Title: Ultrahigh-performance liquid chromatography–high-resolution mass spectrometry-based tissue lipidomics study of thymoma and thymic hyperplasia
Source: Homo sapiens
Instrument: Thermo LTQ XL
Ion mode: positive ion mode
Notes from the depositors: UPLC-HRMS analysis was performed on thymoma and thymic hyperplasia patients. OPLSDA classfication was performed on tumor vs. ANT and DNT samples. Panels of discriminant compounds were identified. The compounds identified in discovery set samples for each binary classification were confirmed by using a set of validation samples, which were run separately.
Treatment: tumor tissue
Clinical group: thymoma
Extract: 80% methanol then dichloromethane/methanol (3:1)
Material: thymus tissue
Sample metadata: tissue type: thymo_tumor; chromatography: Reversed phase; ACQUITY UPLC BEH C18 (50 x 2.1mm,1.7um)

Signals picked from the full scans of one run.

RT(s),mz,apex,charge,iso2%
571,786.946,9.4e3,-,-
571,786.261,9.4e3,-,-
571,786.287,8.5e3,1,-
571,785.603,7.9e3,-,-
571,821.583,7.8e3,2,-
571,787.857,6.9e3,-,-
571,805.569,6.1e3,-,-
571,786.187,6.1e3,-,-
571,787.040,5.7e3,-,-
571,786.089,5.7e3,-,-
571,787.052,5.5e3,-,-
571,788.045,5.2e3,-,-
571,786.056,5.0e3,-,-
571,902.565,2.9e4,1,16
571,797.586,1.5e4,2,-
571,786.330,1.5e4,2,-
571,787.692,1.5e4,-,-
571,786.377,1.5e4,3,-
571,787.746,1.4e4,1,-
571,786.867,1.3e4,1,-
571,821.577,1.1e4,2,-
571,787.792,1.0e4,-,-
571,787.882,1.0e4,1,-
571,970.553,9.9e3,1,-
571,789.169,8.6e3,1,-
571,786.205,7.3e3,1,-
571,789.034,5.3e3,-,-
571,788.971,5.2e3,-,-
572,808.578,5.5e4,1,-
572,786.387,1.4e4,3,-
572,786.231,9.5e3,-,-
572,786.889,9.4e3,2,-
572,692.520,9.1e3,1,-
572,786.315,8.8e3,2,-
572,786.983,8.5e3,2,-
572,786.270,7.8e3,-,-
572,786.323,7.3e3,-,-
572,787.025,6.2e3,-,-
572,786.071,6.1e3,-,-
573,786.506,3.2e4,1,16
573,786.467,2.1e4,3,-
573,196.773,1.7e4,-,-
573,196.903,1.3e4,-,-
573,786.933,9.6e3,2,-
573,786.170,7.2e3,-,-
574,738.541,2.2e4,1,-
574,198.661,1.0e4,-,-
574,824.552,9.2e3,1,-
574,786.921,8.7e3,1,-
574,786.295,8.6e3,2,-
574,786.845,8.3e3,-,-
574,787.778,8.3e3,-,-
574,786.150,5.7e3,-,-
574,786.112,5.6e3,1,-
575,787.655,3.3e4,1,-
575,786.916,9.2e3,1,-
575,786.279,8.6e3,-,-
575,786.970,6.5e3,2,-
576,787.093,5.1e3,-,-
576,760.559,4.9e3,-,-
577,196.774,1.7e4,-,-
577,564.529,1.3e4,-,-
577,1129.082,9.5e3,-,-
577,811.655,5.8e3,-,-
578,794.583,1.4e4,-,-
578,602.500,8.6e3,-,-
578,1128.080,8.3e3,-,-
578,628.519,6.0e3,-,-
578,787.748,5.7e3,-,-
579,786.532,2.5e4,1,-
579,824.612,1.6e4,1,-
579,768.658,8.4e3,-,-
579,813.636,8.3e3,-,-
579,786.814,7.2e3,-,-
579,768.443,6.2e3,-,-
580,769.528,2.3e4,-,-
580,842.577,1.9e4,-,-
580,504.501,9.1e3,-,-
580,141.138,6.9e3,-,-
580,770.592,6.8e3,-,-
580,194.377,5.3e3,-,-
581,196.778,1.6e4,-,-
581,768.503,1.5e4,-,-
581,786.514,1.4e4,-,-
581,786.755,1.1e4,-,-
581,972.492,7.8e3,1,-
581,504.512,6.2e3,-,-
582,586.526,2.2e4,1,-
582,768.485,1.6e4,1,-
582,768.641,1.3e4,1,-
582,768.478,1.2e4,1,-
582,787.693,7.5e3,-,-
582,659.542,6.7e3,-,-
582,577.497,5.5e3,-,-
582,577.484,5.2e3,-,-
583,769.597,1.4e4,-,-
583,192.141,1.0e4,-,-
583,888.643,1.0e4,-,-
583,429.189,7.0e3,-,-
583,857.527,5.2e3,-,-
